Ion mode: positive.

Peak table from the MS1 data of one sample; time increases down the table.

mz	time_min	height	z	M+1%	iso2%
619.257	6.02	5.5e3	1	36	-
319.196	6.02	5.3e3	-	-	-
330.613	6.02	5.2e3	-	-	-
333.623	6.02	5.2e3	2	33	-
531.324	6.02	5.1e3	2	72	-
582.295	6.02	4.8e3	-	-	-
281.642	6.02	4.7e3	-	-	-
521.985	6.02	4.3e3	-	-	-
283.657	6.02	4.2e3	-	-	-
459.355	6.03	2.3e4	1	25	-
313.634	6.03	1.3e4	2	39	-
330.118	6.03	8.7e3	-	-	-
281.645	6.03	5.3e3	-	-	-
626.274	6.03	5.1e3	-	-	-
308.624	6.03	4.0e3	-	-	-
338.109	6.03	3.9e3	2	38	-
457.400	6.04	1.9e4	1	25	-
327.075	6.04	4.6e3	1	21	-
436.282	6.05	3.0e4	1	20	5
314.305	6.05	2.1e4	1	18	-
118.064	6.05	1.3e4	-	-	-
814.428	6.06	6.7e3	1	44	17
282.907	6.07	4.0e3	-	-	-
472.339	6.08	4.2e3	1	34	-
289.153	6.08	3.9e3	-	-	-
225.911	6.09	4.5e3	-	-	-
282.903	6.09	4.2e3	-	-	-
99.512	6.09	4.0e3	-	-	-
303.231	6.10	4.4e3	-	-	-
466.293	6.11	8.6e3	1	18	-
118.121	6.11	1.3e4	-	-	-
424.283	6.12	2.4e4	1	19	-
235.169	6.12	1.8e4	-	-	-
330.335	6.12	9.0e3	1	21	-
140.999	6.13	8.8e3	-	-	-
448.340	6.13	2.0e4	1	26	-
273.646	6.13	1.0e4	2	23	-
528.307	6.14	6.9e3	1	28	-
246.623	6.15	1.9e4	2	21	-
476.274	6.15	1.8e4	1	25	-
492.240	6.15	1.4e4	1	18	-
449.197	6.15	7.8e3	1	19	-
538.243	6.15	4.2e3	1	29	-
304.655	6.15	7.3e3	2	38	-
546.354	6.15	6.3e3	1	32	-
570.353	6.16	3.4e4	1	25	5
424.342	6.16	3.1e4	1	23	5
530.319	6.16	6.4e3	1	24	-
592.334	6.16	8.0e3	-	-	-
494.290	6.16	6.6e3	2	50	-
279.233	6.17	1.2e4	-	-	-
376.331	6.17	1.1e4	1	24	-
279.092	6.17	9.2e3	-	-	-
309.624	6.17	3.5e4	2	29	-
518.550	6.17	3.4e4	-	-	-
603.298	6.17	3.0e4	-	-	-
597.282	6.17	2.8e4	1	25	6
240.099	6.17	1.9e4	1	9	-
459.248	6.17	1.9e4	1	20	-
478.327	6.17	1.9e4	1	22	-
496.859	6.17	1.7e4	1	27	-
336.220	6.17	1.5e4	-	-	-
564.314	6.17	1.3e4	1	32	21
301.634	6.17	1.2e4	2	41	-
502.346	6.17	1.0e4	-	-	-
586.305	6.17	7.2e3	-	-	-
507.323	6.17	6.2e3	2	74	-
595.255	6.17	5.8e3	1	36	-
259.658	6.17	5.5e3	-	-	-
295.197	6.17	5.5e3	-	-	-
318.117	6.17	4.8e3	-	-	-
618.247	6.17	4.6e3	-	-	-
276.650	6.18	1.6e4	2	28	-
280.170	6.18	9.7e3	2	44	-
665.264	6.18	4.9e3	1	35	-
557.796	6.18	4.3e3	2	62	-
269.643	6.18	4.1e3	2	24	-
286.310	6.18	8.6e3	1	21	-
337.274	6.18	5.9e3	-	-	-
318.623	6.18	5.2e3	2	33	-
268.301	6.18	4.0e3	-	-	-
475.214	6.20	4.4e3	-	-	-
340.321	6.21	1.6e4	1	22	-
259.631	6.21	5.0e3	2	37	-
481.312	6.21	7.0e3	1	19	-
502.288	6.22	5.1e3	-	-	-
522.354	6.22	4.8e3	1	29	-
169.044	6.22	4.0e3	-	-	-
90.506	6.23	1.0e4	-	-	-
184.984	6.23	4.7e3	-	-	-
426.346	6.23	4.4e3	-	-	-
82.015	6.23	3.9e3	-	-	-
184.002	6.23	8.9e3	-	-	-
169.048	6.23	3.9e3	-	-	-
370.354	6.24	1.4e4	-	-	-
504.307	6.24	1.3e4	1	21	-
301.075	6.24	4.0e3	1	17	-
124.086	6.25	2.8e4	-	-	-
118.121	6.25	1.3e4	-	-	-
303.231	6.25	1.1e4	1	19	-
115.962	6.25	4.7e3	-	-	-
796.541	6.25	1.2e4	1	37	9
642.363	6.25	4.4e3	1	32	-
414.336	6.26	1.0e4	1	27	-
91.505	6.26	4.3e3	-	-	-
292.655	6.26	1.7e4	2	32	-
600.350	6.26	9.3e3	1	25	-
306.128	6.26	4.5e3	2	28	-
462.298	6.27	3.3e4	-	-	-
757.469	6.27	9.7e3	1	36	-
611.249	6.27	9.3e3	1	22	-
595.283	6.27	6.5e3	1	32	-
537.282	6.27	4.0e3	-	-	-
258.130	6.27	3.8e3	-	-	-
336.309	6.27	9.5e3	-	-	-
329.209	6.27	7.1e3	-	-	-
539.259	6.27	6.9e3	-	-	-
782.564	6.27	5.9e3	-	-	-
268.620	6.27	5.7e3	-	-	-
561.144	6.27	5.0e3	-	-	-
536.231	6.27	4.1e3	-	-	-
538.244	6.28	2.8e4	-	-	-
255.628	6.28	2.5e4	2	21	-
490.223	6.28	2.0e4	1	19	-
288.600	6.28	9.8e3	-	-	-
151.096	6.28	9.0e3	-	-	-
560.224	6.28	7.8e3	-	-	-
484.252	6.28	6.8e3	2	60	-
265.596	6.28	6.5e3	-	-	-
622.196	6.28	5.4e3	1	35	-
274.602	6.28	5.2e3	-	-	-
553.213	6.28	4.6e3	-	-	-
335.278	6.28	3.3e4	-	-	-
945.526	6.28	3.3e4	1	41	10
454.788	6.28	2.1e4	-	-	-
282.277	6.28	1.7e4	-	-	-
433.232	6.28	1.6e4	1	18	-
472.213	6.28	1.2e4	-	-	-
907.579	6.28	1.1e4	1	39	-
259.147	6.28	1.1e4	-	-	-
510.214	6.28	9.9e3	1	32	-
492.741	6.28	9.4e3	-	-	-
465.278	6.28	7.3e3	2	48	-
398.326	6.28	6.2e3	1	22	-
929.550	6.28	5.2e3	1	52	-
436.495	6.28	4.9e3	-	-	-
467.204	6.28	4.7e3	-	-	-
718.880	6.28	4.2e3	2	78	-
691.462	6.28	3.9e3	1	45	-
945.520	6.29	2.9e4	1	45	11
603.297	6.29	2.0e4	1	21	-
393.237	6.29	5.7e3	-	-	-
431.186	6.29	5.3e3	-	-	-
513.261	6.29	3.0e4	2	38	-
713.443	6.29	2.8e4	1	33	8
739.902	6.29	9.8e3	2	70	-
505.275	6.29	8.6e3	2	46	-
647.435	6.29	5.6e3	1	39	-
988.072	6.29	5.4e3	-	-	-
520.746	6.29	4.0e3	-	-	-
486.301	6.30	2.5e4	2	62	-
971.596	6.30	1.2e4	1	54	26
752.942	6.30	1.2e4	1	39	-
993.125	6.30	1.2e4	1	42	-
472.769	6.30	1.1e4	-	-	-
463.762	6.30	7.4e3	2	47	-
760.928	6.30	6.7e3	2	81	-
792.427	6.30	6.0e3	1	34	-
474.749	6.30	5.1e3	-	-	-
506.277	6.30	5.1e3	-	-	-
494.517	6.30	5.0e3	-	-	-
540.313	6.30	4.6e3	-	-	-
482.735	6.31	1.2e4	2	47	-
990.120	6.31	6.5e3	-	-	-
981.628	6.31	5.9e3	2	114	-
596.263	6.31	4.0e3	-	-	-
660.493	6.31	4.0e3	-	-	-
503.279	6.31	1.5e4	-	-	-
177.957	6.31	1.5e4	-	-	-
342.336	6.31	1.2e4	1	22	-
485.779	6.31	8.5e3	-	-	-
926.517	6.31	8.2e3	1	41	-
685.393	6.31	6.5e3	1	32	-
336.220	6.31	5.7e3	-	-	-
298.143	6.31	5.2e3	-	-	-
837.843	6.31	5.0e3	3	127	-
267.943	6.32	3.2e4	-	-	-
500.676	6.32	3.1e4	-	-	-
499.531	6.32	2.9e4	-	-	-
599.690	6.32	2.5e4	-	-	-
289.177	6.32	2.1e4	2	39	-
525.300	6.32	2.1e4	2	37	-
992.241	6.32	2.0e4	-	-	-
269.643	6.32	2.0e4	2	27	-
517.312	6.32	1.8e4	-	-	-
763.258	6.32	1.8e4	2	79	-
771.965	6.32	1.6e4	2	87	-
258.643	6.32	1.4e4	-	-	-
297.147	6.32	1.3e4	2	36	-
500.987	6.32	1.1e4	-	-	-
